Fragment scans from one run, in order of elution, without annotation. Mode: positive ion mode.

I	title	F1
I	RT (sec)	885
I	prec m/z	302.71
m/z (Th),INTENSITY
120.9348,334
152.1481,456
208.8835,830
218.2758,398
244.3065,807
256.2230,584
271.1667,492
284.1223,693
285.1790,999
293.8020,324

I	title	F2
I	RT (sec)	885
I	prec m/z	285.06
m/z (Th),INTENSITY
88.0294,138
173.1415,77
177.0826,213
223.0048,112
234.9368,164
239.1660,115
252.9648,442
256.9258,142
267.0452,784
271.0859,999

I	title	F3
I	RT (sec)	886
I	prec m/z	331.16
m/z (Th),INTENSITY
219.1701,524
233.1173,748
249.0242,792
252.9565,195
255.1006,186
271.2696,106
275.2227,82
285.2142,111
299.2532,197
313.1210,999

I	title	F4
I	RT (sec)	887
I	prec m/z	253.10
m/z (Th),INTENSITY
125.1482,64
137.1429,61
161.1459,47
168.9746,52
179.0752,123
193.1129,56
195.1294,240
217.2513,428
225.1896,689
235.1352,999

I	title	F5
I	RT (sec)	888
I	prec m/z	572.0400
m/z (Th),INTENSITY
271.0258,999
287.1030,458
289.1605,293
354.2281,275
394.0464,338
490.0203,305
505.8080,293
527.3957,297
535.2621,971
563.7061,294

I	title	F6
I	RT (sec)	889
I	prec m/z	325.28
m/z (Th),INTENSITY
169.1277,62
208.7738,123
243.1269,79
247.1856,62
255.1531,127
265.2931,101
275.1808,62
289.2291,80
295.1693,114
307.1632,999

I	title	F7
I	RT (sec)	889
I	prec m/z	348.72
m/z (Th),INTENSITY
137.1362,233
151.8858,274
249.1630,659
250.1861,219
278.7592,163
313.2856,206
317.0632,478
330.1144,364
331.2026,999
345.9555,187

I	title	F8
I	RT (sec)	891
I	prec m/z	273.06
m/z (Th),INTENSITY
145.0659,184
159.0968,176
171.1563,230
173.0923,129
195.1737,137
199.1419,162
213.1630,229
227.1934,178
237.1976,579
255.2226,999

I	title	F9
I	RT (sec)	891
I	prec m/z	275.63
m/z (Th),INTENSITY
119.0186,360
133.0254,281
145.1395,356
147.0082,319
159.1214,468
161.1218,238
173.1071,403
215.0648,219
239.1321,449
257.1572,999

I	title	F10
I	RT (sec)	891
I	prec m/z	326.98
m/z (Th),INTENSITY
123.1084,129
175.0448,97
233.0785,208
236.2398,109
250.9759,309
252.2745,261
273.2923,402
294.2474,999
295.3148,401
309.1070,619

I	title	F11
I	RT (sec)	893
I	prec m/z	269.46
m/z (Th),INTENSITY
157.8489,278
168.0060,233
174.9684,227
183.0511,347
196.1198,229
212.1893,520
213.1259,732
223.1357,251
233.2366,390
237.1525,999

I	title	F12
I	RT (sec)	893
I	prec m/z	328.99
m/z (Th),INTENSITY
229.0223,217
237.2275,255
250.8549,288
252.9980,599
273.2245,509
275.0799,96
291.1978,336
292.7956,127
310.3571,255
311.1916,999

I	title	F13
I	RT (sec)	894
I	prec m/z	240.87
m/z (Th),INTENSITY
133.0648,256
140.9972,126
158.0063,112
183.0583,150
184.9960,330
199.1858,209
205.2334,198
213.1146,131
223.1087,999
225.9584,149

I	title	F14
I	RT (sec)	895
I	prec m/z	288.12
m/z (Th),INTENSITY
87.9182,21
135.0213,39
135.9807,16
175.1244,34
201.1416,119
202.0722,507
203.0531,999
242.2510,80
270.3149,57
271.1773,15

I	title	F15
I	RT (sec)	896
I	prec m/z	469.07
m/z (Th),INTENSITY
353.2379,208
387.2605,584
389.2075,228
415.3553,140
430.9431,288
433.0129,999
433.7915,173
436.4127,181
451.3342,204
453.6539,184

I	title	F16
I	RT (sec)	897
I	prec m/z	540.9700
m/z (Th),INTENSITY
387.1322,327
393.7574,288
404.9119,305
448.2188,434
449.2664,311
463.0271,284
495.5937,362
502.9843,558
505.2664,999
523.3999,449

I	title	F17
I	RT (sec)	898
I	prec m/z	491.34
m/z (Th),INTENSITY
157.0179,53
257.1108,310
355.2762,35
357.2016,191
373.1709,521
375.2535,62
391.1714,999
392.2127,44
455.0973,41
473.2191,69

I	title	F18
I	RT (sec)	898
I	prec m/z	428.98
m/z (Th),INTENSITY
293.3097,729
316.1651,311
317.2241,192
349.2950,243
357.2655,232
393.2417,241
410.4633,312
411.3157,764
419.6536,999
420.3296,201

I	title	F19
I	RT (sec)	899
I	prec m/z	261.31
m/z (Th),INTENSITY
85.0417,378
112.9017,347
147.0996,787
161.0816,215
199.2238,260
203.0234,323
215.2467,144
225.1773,511
243.0471,999
245.9136,175

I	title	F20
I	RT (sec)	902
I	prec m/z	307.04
m/z (Th),INTENSITY
106.9152,31
145.0943,208
173.0642,188
179.1419,177
191.0824,118
225.2299,55
243.2474,60
271.2245,251
275.2015,174
289.1678,999

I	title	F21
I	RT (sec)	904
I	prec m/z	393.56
m/z (Th),INTENSITY
138.1448,154
170.1170,559
187.9636,752
204.9346,529
227.0394,238
357.3510,151
361.3565,882
377.1927,999
377.8343,605
384.2913,176

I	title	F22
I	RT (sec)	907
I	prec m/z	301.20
m/z (Th),INTENSITY
164.9641,164
185.2139,186
209.1887,209
240.9256,176
245.2626,290
255.2187,298
269.3219,188
283.2470,999
285.9086,176
292.7295,277

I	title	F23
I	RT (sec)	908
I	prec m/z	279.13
m/z (Th),INTENSITY
148.9471,999
151.0662,215
192.9699,229
204.0905,481
223.1415,306
237.2421,267
247.2079,488
255.1996,335
261.1008,690
271.3098,283

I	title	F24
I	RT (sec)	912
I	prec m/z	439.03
m/z (Th),INTENSITY
301.2410,113
319.2164,290
325.0980,113
357.2178,999
359.3098,172
379.2538,121
381.9618,173
403.1847,196
407.0358,177
421.2688,661

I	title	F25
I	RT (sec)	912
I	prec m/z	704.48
m/z (Th),INTENSITY
649.3825,28
650.5378,15
667.3748,353
668.4341,126
685.3679,999
686.3843,262

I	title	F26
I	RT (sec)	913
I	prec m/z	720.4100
m/z (Th),INTENSITY
339.2817,18
357.1791,12
545.3169,22
563.3221,158
581.2991,656
599.2880,999
683.5927,11
684.3386,49
701.8529,136
702.4568,620

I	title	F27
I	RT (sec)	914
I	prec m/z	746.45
m/z (Th),INTENSITY
260.0394,61
302.0630,394
303.1007,62
346.0731,81
502.3102,188
503.4406,52
504.2826,180
546.3241,999
547.3373,241
726.1956,62

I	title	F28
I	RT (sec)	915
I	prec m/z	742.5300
m/z (Th),INTENSITY
380.2374,217
421.2750,982
422.2805,183
542.3799,239
593.5519,173
621.3567,999
622.4380,249
639.4885,406
640.6265,121
724.4579,215

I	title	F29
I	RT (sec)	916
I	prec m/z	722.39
m/z (Th),INTENSITY
564.3572,92
581.3893,179
582.3668,612
583.3831,90
599.5482,350
600.4156,999
601.4257,103
678.6400,106
703.1802,441
704.4462,81

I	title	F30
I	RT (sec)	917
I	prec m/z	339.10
m/z (Th),INTENSITY
202.9955,127
213.2112,73
219.0415,322
236.8670,470
265.1769,104
281.1731,89
301.2485,212
307.1415,68
321.1775,999
327.8391,230

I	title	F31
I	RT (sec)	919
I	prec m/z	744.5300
m/z (Th),INTENSITY
380.3340,104
421.2872,526
422.2930,583
543.3768,135
594.5944,139
621.3936,243
622.4308,999
623.4399,161
640.5471,332
725.4498,186

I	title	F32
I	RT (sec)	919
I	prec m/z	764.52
m/z (Th),INTENSITY
286.1038,390
421.2746,130
546.3043,95
564.3074,999
565.3622,240
621.3819,194
664.5153,83
730.3948,159
744.3258,240
746.4889,219

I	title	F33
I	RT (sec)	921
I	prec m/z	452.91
m/z (Th),INTENSITY
172.9948,786
280.1769,287
304.2234,325
353.2408,297
414.9743,366
416.1846,499
417.4615,368
420.4483,355
434.1882,724
435.1879,999

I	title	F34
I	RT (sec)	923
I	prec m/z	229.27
m/z (Th),INTENSITY
104.9516,207
107.9661,80
133.0246,158
134.9701,85
151.1245,999
159.0017,95
173.1162,311
187.1730,108
193.1731,52
211.2115,360

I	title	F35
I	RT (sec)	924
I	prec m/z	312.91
m/z (Th),INTENSITY
91.0800,130
107.1136,99
149.0863,593
204.8009,999
268.0934,108
275.2367,119
280.2725,120
284.2452,112
294.2320,182
295.1868,332

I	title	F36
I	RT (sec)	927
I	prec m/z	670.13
m/z (Th),INTENSITY
340.1591,934
367.4281,247
444.2546,247
560.2534,290
568.2767,210
608.0651,243
610.3464,829
611.3752,525
651.5211,999
652.4103,991

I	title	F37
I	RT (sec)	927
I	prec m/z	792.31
m/z (Th),INTENSITY
399.2282,17
545.3818,25
563.3994,141
581.3585,627
599.2776,999
735.7854,24
756.4839,36
759.4189,28
773.5811,32
774.3151,189

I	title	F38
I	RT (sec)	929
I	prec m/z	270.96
m/z (Th),INTENSITY
213.1500,295
215.1816,315
224.9281,289
227.1678,235
229.0990,305
239.1100,229
240.2879,539
243.2427,298
253.2777,999
254.2822,357

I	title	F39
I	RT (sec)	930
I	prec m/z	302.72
m/z (Th),INTENSITY
134.9971,340
145.1124,189
189.1100,314
206.7653,298
216.9872,190
231.1187,256
272.0034,234
283.3197,207
284.2422,517
285.2899,999

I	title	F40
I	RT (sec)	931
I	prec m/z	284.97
m/z (Th),INTENSITY
88.0030,611
102.0314,137
120.9849,171
158.8689,110
177.1344,279
202.1866,197
222.9201,88
252.8929,293
256.8430,172
267.1304,999

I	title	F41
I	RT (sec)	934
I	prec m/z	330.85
m/z (Th),INTENSITY
100.0267,651
248.1330,278
254.7722,149
275.1053,149
285.1126,307
298.1825,229
299.0117,321
300.0533,342
311.9108,367
313.1130,999

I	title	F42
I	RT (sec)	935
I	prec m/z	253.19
m/z (Th),INTENSITY
123.1304,68
137.1594,44
154.8573,45
161.1063,69
183.0601,72
195.1483,67
211.2043,507
217.1701,470
225.0160,999
235.2309,877

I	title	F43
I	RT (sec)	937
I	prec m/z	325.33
m/z (Th),INTENSITY
142.8961,205
153.1498,60
189.0514,104
233.1183,292
275.2051,103
279.3513,101
289.2390,157
293.2313,94
296.1802,86
307.1071,999

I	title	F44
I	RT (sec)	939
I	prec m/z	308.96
m/z (Th),INTENSITY
133.0219,100
170.9943,110
177.2184,206
236.9446,189
259.2344,181
263.2279,109
277.2830,999
281.2798,125
290.1367,116
291.1572,869

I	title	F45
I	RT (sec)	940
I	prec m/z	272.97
m/z (Th),INTENSITY
104.0556,202
159.1399,117
171.0614,96
199.2258,238
203.1610,118
211.2513,113
213.2705,214
215.1393,184
237.1108,136
255.0855,999

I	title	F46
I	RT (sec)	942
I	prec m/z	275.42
m/z (Th),INTENSITY
132.9463,191
145.0732,190
147.0933,254
159.0693,305
161.0623,195
173.1255,360
183.1087,239
229.1274,250
239.1797,491
257.2020,999

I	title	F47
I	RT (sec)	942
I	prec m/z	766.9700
m/z (Th),INTENSITY
557.1188,34
625.0234,100
626.1178,20
685.0120,999
686.0612,321
687.1268,69

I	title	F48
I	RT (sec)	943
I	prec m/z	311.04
m/z (Th),INTENSITY
142.9017,225
166.8435,97
174.9635,179
177.1821,169
185.0304,82
255.2919,109
275.2572,718
278.0731,126
279.1819,174
293.2480,999

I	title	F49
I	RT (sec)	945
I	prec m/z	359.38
m/z (Th),INTENSITY
119.1162,109
137.0722,730
165.1027,94
184.9689,261
240.2421,104
305.2601,99
315.3240,142
323.1745,183
341.2073,914
342.2563,999

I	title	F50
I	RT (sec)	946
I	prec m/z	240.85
m/z (Th),INTENSITY
94.9986,577
108.0841,748
147.0380,691
169.9575,600
171.0872,530
183.2162,723
197.1477,729
205.1210,830
211.1994,400
226.0697,999

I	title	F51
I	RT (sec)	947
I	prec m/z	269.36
m/z (Th),INTENSITY
115.9535,132
161.0635,162
189.2088,320
203.1566,119
213.1402,173
223.1303,147
226.1200,999
251.0807,287
252.3189,196
258.2641,144

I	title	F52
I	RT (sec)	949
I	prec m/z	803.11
m/z (Th),INTENSITY
374.2314,40
392.1718,130
576.7035,91
577.3207,549
666.3517,21
676.3002,24
767.3986,42
771.4318,999
783.9503,26
785.3723,25

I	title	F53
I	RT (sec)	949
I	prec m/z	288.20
m/z (Th),INTENSITY
87.9246,155
106.0596,999
176.8186,13
178.0206,11
203.2290,20
204.2151,13
227.2184,427
270.2521,120
277.2885,13

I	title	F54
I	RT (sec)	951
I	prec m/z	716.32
m/z (Th),INTENSITY
423.1175,21
662.5358,30
664.3008,32
671.2866,10
680.3594,410
682.2933,999
684.1417,11
698.3026,999

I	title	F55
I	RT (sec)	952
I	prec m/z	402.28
m/z (Th),INTENSITY
152.1002,248
188.0935,634
205.0991,259
226.9186,96
235.1063,621
282.0652,241
356.2166,78
384.3551,999
386.4219,559
392.0567,76

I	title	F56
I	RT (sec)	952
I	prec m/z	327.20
m/z (Th),INTENSITY
214.8832,126
232.9475,302
250.9224,722
253.0199,176
273.0423,197
285.1432,242
295.3132,999
299.1205,185
309.1953,655
317.6864,149

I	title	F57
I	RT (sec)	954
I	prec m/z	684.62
m/z (Th),INTENSITY
442.3213,10
496.9436,11
625.1280,19
630.4324,12
648.3483,305
649.3601,60
666.3641,999
667.5099,183

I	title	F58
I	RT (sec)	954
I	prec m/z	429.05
m/z (Th),INTENSITY
293.1318,999
301.3088,148
309.3191,371
371.2211,680
376.3347,187
379.7465,158
393.2648,391
410.5039,199
411.1667,140
420.1374,222

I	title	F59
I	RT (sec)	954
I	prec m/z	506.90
m/z (Th),INTENSITY
179.9316,136
181.9452,133
216.0934,904
218.0228,999
371.3954,387
406.3167,238
468.8786,218
470.0775,144
471.0470,647
475.3963,170

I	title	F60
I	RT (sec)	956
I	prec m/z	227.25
m/z (Th),INTENSITY
91.0171,119
95.0515,187
109.0774,205
121.0950,191
135.1000,419
158.8623,171
167.1553,127
177.0350,131
191.1385,759
209.0671,999

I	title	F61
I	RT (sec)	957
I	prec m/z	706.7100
m/z (Th),INTENSITY
419.2932,288
420.2985,81
444.3395,107
506.3830,284
619.3979,408
620.4188,135
627.0844,314
644.4606,65
662.4648,999
663.5046,339

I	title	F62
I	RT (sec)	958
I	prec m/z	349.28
m/z (Th),INTENSITY
215.0801,162
248.9455,722
300.7127,126
311.2789,150
313.2891,123
317.0582,999
318.3436,154
331.2180,951
332.1301,194
340.0581,264

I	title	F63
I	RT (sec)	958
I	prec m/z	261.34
m/z (Th),INTENSITY
84.9371,454
119.1538,113
147.0988,436
187.1566,129
205.1884,206
215.1149,142
219.2481,113
225.1317,511
233.8329,163
243.1364,999

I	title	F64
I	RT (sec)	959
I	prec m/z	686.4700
m/z (Th),INTENSITY
648.7786,23
649.4526,222
650.3754,115
667.3868,999
668.3496,363

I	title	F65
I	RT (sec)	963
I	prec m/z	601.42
m/z (Th),INTENSITY
198.9561,130
228.8963,122
270.9972,835
272.0608,38
289.0353,660
289.9973,38
301.2722,31
345.0352,999
346.1152,103
583.3687,50

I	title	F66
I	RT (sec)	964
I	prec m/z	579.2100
m/z (Th),INTENSITY
230.9687,31
249.1450,34
322.9357,12
335.2526,20
341.1136,294
353.1870,999
481.3765,24
519.0771,22
543.4523,12
561.0961,868

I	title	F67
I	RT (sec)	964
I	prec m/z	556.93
m/z (Th),INTENSITY
468.3802,166
472.2867,209
475.1405,174
478.3665,219
509.7682,166
520.6908,220
521.5901,201
535.2148,999
535.9360,170
547.6729,186

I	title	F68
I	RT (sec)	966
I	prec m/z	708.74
m/z (Th),INTENSITY
420.4927,75
421.3369,106
507.4237,98
508.3807,169
620.7782,53
621.4506,240
622.4355,58
646.4515,52
664.3932,999
665.4706,182

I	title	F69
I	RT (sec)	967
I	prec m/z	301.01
m/z (Th),INTENSITY
159.0977,132
185.0859,146
187.1925,149
199.1065,160
240.1630,999
241.1163,159
244.9036,115
255.2838,191
265.3249,243
283.3053,680

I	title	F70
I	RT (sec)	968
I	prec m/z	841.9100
m/z (Th),INTENSITY
525.9918,131
527.1525,131
600.2302,134
642.6996,95
679.0875,120
705.6608,270
706.5911,999
806.3055,161
823.1527,107
824.5234,218

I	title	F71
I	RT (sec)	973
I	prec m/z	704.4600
m/z (Th),INTENSITY
361.9749,313
463.0255,256
522.1697,595
523.2029,248
648.3359,271
666.4088,455
667.3934,390
684.4124,999
685.3774,897
686.3184,496

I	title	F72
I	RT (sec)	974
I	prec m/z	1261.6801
m/z (Th),INTENSITY
506.4285,324
535.4183,568
638.3580,160
706.4588,999
707.1736,548
825.4331,499
853.0366,170
1218.7717,189
1225.3740,237
1244.3137,409

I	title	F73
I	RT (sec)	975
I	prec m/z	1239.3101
m/z (Th),INTENSITY
707.3701,490
742.2678,186
1012.4124,202
1154.4497,198
1170.1570,316
1179.1644,999
1180.5325,534
1181.4929,292
1192.6260,179
1220.6360,303

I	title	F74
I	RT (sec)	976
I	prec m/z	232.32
m/z (Th),INTENSITY
68.9444,109
79.0752,66
81.0165,731
82.9186,100
95.0117,999
97.0567,80
108.9964,606
123.0933,516
137.1683,130
217.0412,131

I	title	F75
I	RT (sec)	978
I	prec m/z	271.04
m/z (Th),INTENSITY
114.9534,124
160.9377,125
162.9963,104
175.1655,649
187.0568,112
201.0605,958
209.1281,125
215.1521,178
243.2697,529
253.0963,999

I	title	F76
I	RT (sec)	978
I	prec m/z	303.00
m/z (Th),INTENSITY
126.9766,211
161.1246,122
177.0727,79
189.0730,138
203.1304,86
215.1423,280
228.9935,90
257.3018,128
267.0080,184
285.1823,999

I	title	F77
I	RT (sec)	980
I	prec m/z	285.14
m/z (Th),INTENSITY
87.9584,107
177.1456,111
229.1450,38
235.1601,116
240.1515,83
253.0852,108
256.9270,37
267.1165,525
270.0802,152
270.8466,999

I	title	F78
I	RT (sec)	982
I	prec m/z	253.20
m/z (Th),INTENSITY
81.0948,40
108.9874,69
135.1646,47
155.1290,58
177.1085,60
195.0862,83
207.0623,63
217.1902,542
225.0343,836
235.2103,999

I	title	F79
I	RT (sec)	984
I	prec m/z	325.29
m/z (Th),INTENSITY
173.2012,581
189.1328,539
225.1686,487
257.0567,377
265.1487,566
269.1169,423
289.3090,503
306.7797,750
309.0118,999
316.2182,604

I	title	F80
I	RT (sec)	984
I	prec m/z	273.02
m/z (Th),INTENSITY
157.0876,155
184.9615,147
198.9858,201
215.1918,255
217.1375,214
227.1617,240
237.2722,174
255.1467,999
263.9517,234
267.8724,159

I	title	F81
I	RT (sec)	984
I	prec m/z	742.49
m/z (Th),INTENSITY
506.7011,239
606.4547,522
622.2739,255
627.4894,380
705.0721,500
707.1555,405
710.3533,999
711.3627,256
723.8680,719
724.5276,652

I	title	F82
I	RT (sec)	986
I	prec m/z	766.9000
m/z (Th),INTENSITY
565.0322,14
625.0810,116
626.0681,23
685.0267,999
686.0458,301
687.0065,65

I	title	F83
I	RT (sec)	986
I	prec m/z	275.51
m/z (Th),INTENSITY
119.0487,323
131.0389,257
133.1698,327
147.0849,416
159.0881,743
161.1435,451
173.0002,471
229.1292,262
239.0929,339
257.1778,999

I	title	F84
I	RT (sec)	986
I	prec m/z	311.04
m/z (Th),INTENSITY
158.9745,67
175.0522,124
177.2250,154
198.9204,109
243.1794,72
250.1670,98
251.0285,113
275.3423,442
279.0554,126
293.3138,999

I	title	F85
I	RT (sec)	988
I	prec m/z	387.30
m/z (Th),INTENSITY
135.0329,35
141.0239,14
150.9872,178
169.0258,171
232.1592,272
266.0132,108
290.1727,999
326.8618,11

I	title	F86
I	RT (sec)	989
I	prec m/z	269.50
m/z (Th),INTENSITY
107.1482,248
173.1824,440
175.0004,553
211.8202,394
213.0944,861
219.0342,658
237.2024,299
240.2540,353
251.1717,999
264.7439,483

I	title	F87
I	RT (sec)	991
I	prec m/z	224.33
m/z (Th),INTENSITY
69.0210,201
80.9953,272
82.9072,218
94.9417,633
104.9844,168
109.0305,367
123.1225,261
133.0624,337
150.9763,811
168.1716,999

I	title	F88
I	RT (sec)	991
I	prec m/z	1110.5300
m/z (Th),INTENSITY
779.3274,67
978.5970,86
981.5118,56
1048.5115,85
1065.8942,144
1066.5167,999
1067.5211,651
1082.5117,83
1092.4624,160
1093.5222,90

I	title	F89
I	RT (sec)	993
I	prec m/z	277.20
m/z (Th),INTENSITY
149.1467,377
161.1755,235
163.1550,404
175.1345,392
193.1205,227
207.1434,440
221.2159,472
231.0835,312
241.1645,504
259.2660,999

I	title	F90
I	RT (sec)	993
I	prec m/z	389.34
m/z (Th),INTENSITY
151.9645,59
153.0044,124
171.1014,133
232.0826,198
233.1699,90
234.1741,69
267.9777,118
290.1030,50
291.2234,225
292.1687,999

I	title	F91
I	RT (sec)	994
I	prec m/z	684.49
m/z (Th),INTENSITY
647.5280,55
648.4266,202
665.3615,396
666.3698,999

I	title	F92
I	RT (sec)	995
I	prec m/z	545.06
m/z (Th),INTENSITY
244.0833,166
245.3005,23
300.3294,19
314.0517,32
434.2223,30
444.2264,98
462.1674,999
463.2332,235
488.2053,42
530.9502,40

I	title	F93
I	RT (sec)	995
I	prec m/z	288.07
m/z (Th),INTENSITY
87.9882,353
106.0386,314
176.1799,75
178.1100,47
204.1121,144
218.0139,64
227.1404,999
228.0364,58
230.0866,50
269.8001,102

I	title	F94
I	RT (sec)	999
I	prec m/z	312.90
m/z (Th),INTENSITY
149.0213,343
176.9328,154
204.8028,999
226.9395,574
228.0658,131
230.1800,454
231.1057,234
238.0492,168
294.2453,193
295.2870,219

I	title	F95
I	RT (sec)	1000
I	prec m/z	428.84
m/z (Th),INTENSITY
293.2065,999
301.3100,227
309.1661,485
311.1700,320
313.3399,271
347.3235,564
349.1682,254
371.2481,469
410.3239,376
411.2395,455

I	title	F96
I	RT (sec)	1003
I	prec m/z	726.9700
m/z (Th),INTENSITY
259.2758,36
277.2670,55
295.1935,45
337.2551,18
355.1558,29
479.1818,60
539.2108,306
599.1215,999
667.0104,160
708.6252,17

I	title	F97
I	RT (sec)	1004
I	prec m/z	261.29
m/z (Th),INTENSITY
84.9156,501
112.9710,325
147.1132,522
185.2145,118
187.1320,99
191.1189,124
201.1905,271
203.0103,245
225.2120,213
243.1950,999

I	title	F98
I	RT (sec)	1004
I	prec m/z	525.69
m/z (Th),INTENSITY
232.0590,275
382.4578,319
465.1274,285
466.3840,642
468.7385,280
481.3771,319
489.2831,928
490.7007,445
507.4510,999
508.3442,579

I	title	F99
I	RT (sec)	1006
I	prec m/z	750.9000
m/z (Th),INTENSITY
541.1794,14
609.0420,115
610.0688,28
669.0078,999
670.0103,320
671.0404,66

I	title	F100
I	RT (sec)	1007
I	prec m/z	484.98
m/z (Th),INTENSITY
295.0934,547
349.3108,510
369.3245,397
387.0582,725
425.1691,713
439.1562,598
449.2972,744
453.0367,287
466.2407,879
467.5066,999

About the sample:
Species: Hyalidium penicilliforme
Mass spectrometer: LTQ Advantage Max spectrometer
Sample: method: LTQ Advantage Max
Title: Cyanobacteria, Hyalidium penicilliforme
MassIVE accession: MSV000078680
